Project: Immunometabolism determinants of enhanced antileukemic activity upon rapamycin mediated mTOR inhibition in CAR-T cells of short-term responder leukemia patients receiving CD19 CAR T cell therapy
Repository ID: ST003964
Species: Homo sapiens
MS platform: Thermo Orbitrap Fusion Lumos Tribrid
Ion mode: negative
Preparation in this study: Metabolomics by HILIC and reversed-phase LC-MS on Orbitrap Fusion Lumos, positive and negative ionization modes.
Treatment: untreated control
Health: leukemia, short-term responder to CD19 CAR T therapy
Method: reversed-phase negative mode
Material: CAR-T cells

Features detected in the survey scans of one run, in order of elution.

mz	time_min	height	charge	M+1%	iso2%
130.9365	0.64	1.1e5	-	-	-
219.8624	0.64	7.3e4	-	-	-
257.9135	0.65	2.5e5	-	-	-
237.9302	0.68	1.9e5	-	-	-
235.9402	0.68	8.8e4	-	-	-
114.9517	0.68	7.7e4	-	-	-
116.9334	0.68	7.5e4	-	-	-
378.7784	0.69	4.2e5	-	-	-
101.9412	0.69	3.7e5	-	-	-
209.9268	0.69	2.9e5	-	-	-
216.8536	0.69	2.7e5	-	-	-
311.8519	0.69	2.1e5	-	-	-
259.8559	0.69	1.6e5	-	-	-
173.8713	0.69	9.7e4	-	-	-
147.9469	0.69	9.1e4	-	-	-
157.8631	0.69	9.1e4	-	-	-
183.9132	0.69	7.7e4	-	-	-
356.8305	0.70	3.3e5	-	-	-
163.8974	0.70	2.1e5	-	-	-
350.8584	0.73	3.2e5	-	-	-
315.8639	0.73	2.2e5	-	-	-
311.8335	0.73	1.8e5	-	-	-
125.8732	0.73	1.5e5	-	-	-
116.9323	0.73	8.8e4	-	-	-
134.8947	0.74	2.4e5	-	-	-
207.8368	0.74	1.9e5	-	-	-
376.7834	0.74	7.5e4	-	-	-
118.9268	0.75	2.9e5	-	-	-
252.9162	0.75	8.8e4	-	-	-
199.9363	0.75	8.3e4	-	-	-
418.8461	0.75	8.0e4	-	-	-
262.8511	0.76	1.9e5	1	15	-
145.9239	0.76	1.3e5	-	-	-
102.9335	0.76	9.6e4	-	-	-
424.8183	0.77	1.3e5	-	-	-
537.7685	0.77	9.8e4	-	-	-
446.7661	0.77	1.6e5	-	-	-
197.9402	0.77	1.2e5	-	-	-
224.8613	0.77	1.1e5	-	-	-
287.7758	0.77	8.8e4	-	-	-
392.8462	0.79	7.2e4	-	-	-
218.8535	0.80	1.0e5	-	-	-
127.8703	0.81	9.1e4	-	-	-
205.8397	0.83	2.0e5	-	-	-
377.8439	0.83	1.2e5	-	-	-
200.9332	0.83	9.1e4	-	-	-
251.8222	0.84	9.0e4	-	-	-
568.7713	0.85	7.7e4	-	-	-
196.9411	0.87	1.3e5	-	-	-
101.9338	0.87	8.9e4	-	-	-
165.8945	0.87	7.7e4	-	-	-
136.8917	0.87	7.5e4	-	-	-
119.9075	0.89	1.7e5	-	-	-
353.8834	0.90	1.1e5	-	-	-
421.8390	0.90	1.1e5	1	24	-
466.8339	0.92	4.8e5	1	22	13
230.9090	0.92	4.2e5	1	22	12
304.9090	0.92	3.1e5	1	18	83
389.8865	0.92	2.4e5	1	34	25
308.9053	0.92	1.3e5	-	-	-
423.8368	0.92	1.3e5	1	18	42
375.8311	0.92	1.2e5	1	33	-
347.8364	0.92	1.1e5	1	30	-
312.9169	0.92	9.7e4	-	-	-
273.9107	0.92	9.0e4	-	-	-
246.9596	0.92	8.9e4	-	-	-
265.8772	0.92	8.2e4	-	-	-
130.9836	0.93	7.1e5	1	14	14
174.9561	0.93	4.6e5	-	-	-
148.9497	0.93	1.7e5	-	-	-
288.9365	0.93	1.2e5	-	-	-
184.9034	0.93	8.6e4	-	-	-
150.9470	0.93	7.5e4	-	-	-
343.8935	0.94	4.8e5	1	15	13
534.8213	0.94	1.5e5	1	29	19
298.8964	0.94	1.3e5	-	-	-
340.9463	0.94	1.2e5	-	-	-
491.8239	0.94	8.4e4	-	-	-
374.8963	0.94	7.2e4	-	-	-
420.8412	0.95	6.7e5	-	-	-
132.9235	0.95	4.8e5	-	-	-
303.9135	0.95	4.6e5	-	-	-
411.8812	0.95	4.1e5	1	19	-
329.8385	0.95	3.6e5	1	14	-
408.9340	0.95	2.6e5	-	-	-
260.9162	0.95	1.5e5	-	-	-
485.8813	0.95	1.5e5	-	-	-
514.7532	0.95	1.4e5	-	-	-
375.8778	0.95	1.3e5	-	-	-
256.8463	0.95	1.2e5	-	-	-
525.8611	0.95	1.1e5	-	-	-
252.8908	0.95	9.7e4	-	-	-
410.8125	0.95	8.8e4	-	-	-
489.8257	0.95	7.3e4	-	-	-
184.9160	0.96	5.7e5	-	-	-
488.8284	0.96	4.7e5	-	-	-
624.8037	0.96	4.2e5	-	-	-
556.8156	0.96	3.9e5	-	-	-
328.9039	0.96	3.4e5	-	-	-
151.0708	0.96	2.5e5	-	-	-
397.8258	0.96	2.3e5	-	-	-
258.9157	0.96	2.1e5	-	-	-
320.8784	0.96	1.8e5	-	-	-
242.9435	0.96	1.4e5	-	-	-
330.8993	0.96	1.3e5	-	-	-
121.0444	0.96	1.2e5	-	-	-
275.9185	0.96	1.0e5	-	-	-
343.9059	0.96	9.8e4	-	-	-
299.9192	0.96	8.9e4	-	-	-
396.8913	0.97	5.9e5	-	-	-
433.8756	0.97	4.0e5	-	-	-
326.9034	0.97	3.9e5	-	-	-
569.8501	0.97	3.7e5	-	-	-
274.8852	0.97	3.5e5	-	-	-
462.8787	0.97	3.1e5	-	-	-
464.8788	0.97	2.9e5	-	-	-
320.8909	0.97	2.9e5	-	-	-
238.9317	0.97	2.8e5	-	-	-
600.8540	0.97	2.8e5	-	-	-
532.8662	0.97	2.8e5	-	-	-
514.8923	0.97	2.4e5	-	-	-
334.9113	0.97	2.4e5	-	-	-
398.8868	0.97	2.2e5	-	-	-
378.9175	0.97	1.9e5	-	-	-
402.8988	0.97	1.8e5	-	-	-
297.9007	0.97	1.7e5	-	-	-
252.9033	0.97	1.5e5	-	-	-
470.8867	0.97	1.4e5	-	-	-
369.9056	0.97	1.3e5	-	-	-
393.8937	0.97	1.3e5	-	-	-
680.8832	0.97	1.2e5	-	-	-
367.9065	0.97	9.8e4	-	-	-
478.8479	0.98	6.7e5	-	-	-
770.8656	0.98	6.4e5	-	-	-
501.8630	0.98	5.8e5	-	-	-
546.8354	0.98	5.7e5	-	-	-
200.9653	0.98	5.6e5	-	-	-
614.8235	0.98	5.3e5	-	-	-
779.8240	0.98	5.0e5	-	-	-
838.8525	0.98	3.6e5	-	-	-
530.8657	0.98	3.1e5	-	-	-
750.7981	0.98	3.1e5	-	-	-
598.8535	0.98	3.1e5	-	-	-
637.8382	0.98	3.1e5	-	-	-
954.7604	0.98	3.0e5	-	-	-
650.8674	0.98	2.5e5	-	-	-
666.8413	0.98	2.5e5	-	-	-
668.8416	0.98	2.5e5	-	-	-
915.7978	0.98	2.4e5	-	-	-
906.8395	0.98	2.4e5	-	-	-
734.8280	0.98	2.3e5	-	-	-
736.8289	0.98	1.8e5	-	-	-
802.8150	0.98	1.6e5	-	-	-
1022.7483	0.98	1.6e5	-	-	-
466.8747	0.98	1.0e5	-	-	-
713.8760	0.99	5.3e5	-	-	-
786.3434	0.99	5.2e5	2	59	-
888.3237	0.99	4.4e5	-	-	-
771.8293	0.99	3.6e5	-	-	-
718.3559	0.99	3.6e5	2	79	-
446.9041	0.99	3.4e5	-	-	-
847.8107	0.99	3.4e5	-	-	-
886.7726	0.99	3.3e5	-	-	-
682.8109	0.99	3.2e5	-	-	-
703.8419	0.99	3.1e5	-	-	-
582.8795	0.99	2.4e5	-	-	-
334.9243	0.99	2.3e5	-	-	-
818.7854	0.99	2.2e5	-	-	-
684.3625	0.99	2.1e5	-	-	-
907.8035	0.99	2.0e5	-	-	-
580.8655	0.99	1.8e5	-	-	-
747.8691	1.00	5.4e5	1	36	-
820.3370	1.00	5.2e5	-	-	-
849.8501	1.00	4.7e5	2	53	-
781.8634	1.00	4.5e5	2	48	-
815.8569	1.00	4.3e5	1	37	-
854.3302	1.00	3.9e5	2	65	-
956.3111	1.00	3.9e5	-	-	-
752.3493	1.00	3.9e5	-	-	-
883.8438	1.00	3.3e5	-	-	-
922.3177	1.00	3.2e5	2	68	-
917.8378	1.00	3.2e5	-	-	-
789.8500	1.00	3.2e5	-	-	-
990.3049	1.00	3.1e5	-	-	-
1024.2994	1.00	2.8e5	-	-	-
679.8822	1.00	2.8e5	-	-	-
805.8226	1.00	2.8e5	-	-	-
941.7977	1.00	2.6e5	-	-	-
873.8101	1.00	2.6e5	-	-	-
839.8162	1.00	2.5e5	-	-	-
1058.2915	1.00	2.5e5	-	-	-
669.8481	1.00	2.4e5	-	-	-
1053.8080	1.00	2.2e5	-	-	-
959.8188	1.00	2.0e5	-	-	-
763.8439	1.00	2.0e5	-	-	-
714.3776	1.00	1.9e5	-	-	-
828.3227	1.00	1.8e5	-	-	-
862.3167	1.00	1.7e5	-	-	-
820.8386	1.00	1.3e5	-	-	-
380.9041	1.01	3.2e5	-	-	-
737.8357	1.01	3.2e5	-	-	-
755.8561	1.01	2.7e5	-	-	-
925.8250	1.01	2.6e5	-	-	-
891.8309	1.01	2.1e5	-	-	-
687.8695	1.01	2.0e5	-	-	-
794.3294	1.01	1.8e5	-	-	-
951.8314	1.02	4.6e5	-	-	-
112.9885	1.02	4.5e5	-	-	-
823.8435	1.02	3.2e5	-	-	-
985.8247	1.02	3.1e5	-	-	-
721.8622	1.02	2.3e5	-	-	-
290.9348	1.02	2.3e5	-	-	-
516.8793	1.02	2.1e5	-	-	-
933.8126	1.02	2.0e5	-	-	-
358.9223	1.02	1.8e5	-	-	-
993.8119	1.02	1.7e5	-	-	-
1087.8071	1.03	4.7e5	-	-	-
1155.7943	1.03	4.2e5	-	-	-
797.8379	1.03	2.1e5	-	-	-
1371.2540	1.03	2.0e5	-	-	-
967.8053	1.03	1.8e5	-	-	-
1019.8195	1.04	6.3e5	-	-	-
1319.7513	1.04	4.5e5	-	-	-
707.8535	1.04	3.9e5	-	-	-
1133.1321	1.04	3.6e5	-	-	-
1110.8037	1.04	3.0e5	-	-	-
1243.7657	1.04	2.8e5	-	-	-
957.1567	1.04	2.6e5	3	88	-
448.8922	1.04	2.1e5	-	-	-
1058.7932	1.04	2.1e5	-	-	-
1167.2930	1.05	7.5e5	-	-	-
1175.2802	1.05	7.1e5	-	-	-
1284.7469	1.05	6.6e5	-	-	-
586.8824	1.05	5.9e5	-	-	-
809.3359	1.05	5.9e5	-	-	-
1188.7687	1.05	5.8e5	-	-	-
246.9449	1.05	5.8e5	-	-	-
911.3170	1.05	5.5e5	-	-	-
1065.1445	1.05	5.3e5	-	-	-
1404.7469	1.05	4.8e5	-	-	-
877.3229	1.05	4.8e5	-	-	-
1274.0958	1.05	4.7e5	-	-	-
1251.4351	1.05	4.7e5	-	-	-
1002.4819	1.05	4.7e5	-	-	-
1161.1193	1.05	4.6e5	-	-	-
382.9198	1.05	4.5e5	-	-	-
450.9078	1.05	4.4e5	-	-	-
979.3049	1.05	4.4e5	-	-	-
722.8580	1.05	4.4e5	-	-	-
1042.4824	1.05	4.3e5	-	-	-
1093.4657	1.05	4.3e5	-	-	-
1277.2610	1.05	4.2e5	-	-	-
654.8700	1.05	4.2e5	-	-	-
946.8102	1.05	4.0e5	-	-	-
1002.8132	1.05	4.0e5	-	-	-
1412.7343	1.05	3.9e5	-	-	-
1042.8163	1.05	3.5e5	-	-	-
1115.2801	1.05	3.4e5	-	-	-
1211.7672	1.05	3.4e5	-	-	-
1206.4440	1.05	3.1e5	-	-	-
156.9755	1.05	3.1e5	-	-	-
1297.0936	1.05	3.1e5	-	-	-
858.8336	1.05	3.0e5	-	-	-
1337.2611	1.05	3.0e5	2	85	-
1088.1420	1.05	2.8e5	-	-	-
1359.7573	1.05	2.6e5	-	-	-
589.3997	1.05	2.6e5	-	-	-
962.1465	1.05	2.6e5	-	-	-
974.8277	1.05	2.6e5	-	-	-
1178.7912	1.05	2.5e5	-	-	-
103.2046	1.05	2.4e5	-	-	-
1201.4523	1.05	2.1e5	3	271	-
1297.7598	1.05	1.9e5	-	-	-
1155.4598	1.06	7.3e5	-	-	-
1206.1091	1.06	6.8e5	-	-	-
1075.4597	1.06	6.7e5	-	-	-
1344.7470	1.06	6.7e5	-	-	-
112.9893	1.06	6.4e5	-	-	-
1370.7505	1.06	6.2e5	-	-	-
1093.1326	1.06	6.1e5	-	-	-
1352.7339	1.06	5.5e5	-	-	-
1070.4697	1.06	5.3e5	-	-	-
1178.1221	1.06	5.0e5	-	-	-
1269.2741	1.06	4.3e5	-	-	-
1166.1097	1.06	4.1e5	-	-	-
1342.0839	1.06	3.9e5	-	-	-
1303.2680	1.06	3.8e5	-	-	-
1110.4699	1.06	3.7e5	-	-	-
1314.0967	1.06	3.7e5	-	-	-
1076.1272	1.06	3.6e5	-	-	-
1302.4177	1.06	3.5e5	3	252	-
1279.4223	1.06	3.5e5	-	-	-
997.1563	1.06	3.5e5	-	-	-
1229.1070	1.06	3.4e5	-	-	-
1234.4307	1.06	2.9e5	-	-	-
1257.0944	1.06	2.9e5	-	-	-
1342.7519	1.06	2.7e5	-	-	-
1379.2423	1.06	2.6e5	-	-	-
1446.7303	1.06	2.4e5	-	-	-
1303.7683	1.06	2.3e5	-	-	-
1229.4381	1.06	2.3e5	-	-	-
1143.4470	1.07	7.5e5	-	-	-
1052.7945	1.07	7.2e5	-	-	-
1098.1229	1.07	7.2e5	-	-	-
741.3484	1.07	6.3e5	-	-	-
1183.4469	1.07	6.3e5	-	-	-
945.3099	1.07	5.9e5	-	-	-
1228.7709	1.07	5.8e5	-	-	-
843.3295	1.07	5.7e5	-	-	-
1211.4343	1.07	5.7e5	-	-	-
1201.2870	1.07	5.4e5	2	108	-
1047.2923	1.07	5.4e5	2	116	-
1007.4724	1.07	5.2e5	-	-	-
1025.1448	1.07	5.1e5	3	110	-
596.8851	1.07	4.9e5	-	-	-
518.8947	1.07	4.8e5	-	-	-
1098.4581	1.07	4.8e5	-	-	-
1251.7624	1.07	4.7e5	-	-	-
1121.4526	1.07	4.6e5	-	-	-
1116.1285	1.07	4.5e5	-	-	-
1243.2671	1.07	4.5e5	-	-	-
1235.2806	1.07	4.3e5	-	-	-
1318.7392	1.07	4.2e5	-	-	-
1166.4433	1.07	4.2e5	-	-	-
1053.1313	1.07	3.9e5	-	-	-
1420.7205	1.07	3.7e5	-	-	-
1311.2545	1.07	3.5e5	2	87	-
1392.7332	1.07	3.2e5	-	-	-
1065.4781	1.07	2.8e5	-	-	-
1212.1009	1.07	2.3e5	-	-	-
1120.7812	1.08	7.3e5	-	-	-
892.7955	1.08	7.2e5	-	-	-
484.8707	1.08	6.0e5	-	-	-
960.7831	1.08	5.2e5	-	-	-
1122.7661	1.08	3.9e5	-	-	-
402.9092	1.08	3.7e5	-	-	-
1028.7715	1.08	3.6e5	-	-	-
673.3614	1.08	3.4e5	-	-	-
149.6156	1.08	3.3e5	-	-	-
1054.7780	1.09	4.9e5	-	-	-
957.8144	1.09	4.6e5	-	-	-
952.7959	1.09	4.3e5	-	-	-
186.9390	1.10	7.2e5	-	-	-
128.9596	1.10	6.7e5	-	-	-
284.9158	1.11	4.0e5	-	-	-
656.7430	1.12	5.0e5	-	-	-
173.1044	1.12	3.0e5	-	-	-
222.8682	1.13	6.9e5	-	-	-
280.8741	1.13	6.7e5	-	-	-
454.8031	1.13	5.3e5	-	-	-
296.8216	1.14	7.3e5	-	-	-
474.7392	1.14	6.9e5	-	-	-
414.9617	1.14	6.4e5	-	-	-
356.8249	1.14	5.6e5	-	-	-
366.7599	1.14	5.2e5	-	-	-
670.8218	1.14	4.7e5	-	-	-
310.7985	1.14	4.2e5	-	-	-
238.8630	1.14	3.2e5	-	-	-
296.8693	1.14	2.8e5	-	-	-
592.7014	1.14	2.4e5	-	-	-
452.7573	1.15	7.1e5	-	-	-
288.8167	1.15	6.6e5	-	-	-
394.7986	1.15	6.4e5	-	-	-
286.8195	1.15	6.1e5	-	-	-
497.1722	1.15	6.1e5	-	-	-
183.9630	1.15	5.4e5	-	-	-
474.7866	1.15	4.8e5	-	-	-
592.9266	1.15	4.8e5	-	-	-
534.7423	1.15	4.1e5	-	-	-
532.7453	1.15	4.0e5	-	-	-
408.7750	1.15	3.5e5	-	-	-
336.8403	1.15	3.3e5	-	-	-
416.7808	1.15	3.0e5	-	-	-
570.7199	1.15	2.9e5	-	-	-
132.0304	1.16	6.3e5	-	-	-
138.9148	1.16	6.2e5	-	-	-
534.9679	1.16	6.2e5	-	-	-
110.8991	1.16	5.3e5	-	-	-
416.8286	1.16	4.1e5	-	-	-
158.8468	1.16	3.9e5	-	-	-
227.9837	1.16	3.4e5	-	-	-
512.7607	1.16	3.0e5	-	-	-
252.8578	1.16	2.5e5	-	-	-
421.8840	1.16	2.0e5	-	-	-
131.0463	1.16	2.0e5	-	-	-
166.8334	1.16	1.9e5	-	-	-
654.9273	1.16	1.5e5	-	-	-
170.9024	1.17	7.5e5	-	-	-
168.0432	1.17	6.5e5	-	-	-
214.0488	1.17	4.6e5	-	-	-
345.9456	1.17	4.4e5	-	-	-
596.9686	1.17	4.3e5	-	-	-
455.0278	1.17	4.1e5	-	-	-
363.9255	1.17	3.9e5	-	-	-
168.0279	1.17	3.8e5	-	-	-
138.8901	1.17	2.9e5	-	-	-
290.8615	1.17	2.9e5	-	-	-
574.9866	1.17	2.6e5	-	-	-
197.7992	1.17	2.3e5	-	-	-
344.0192	1.17	2.2e5	-	-	-
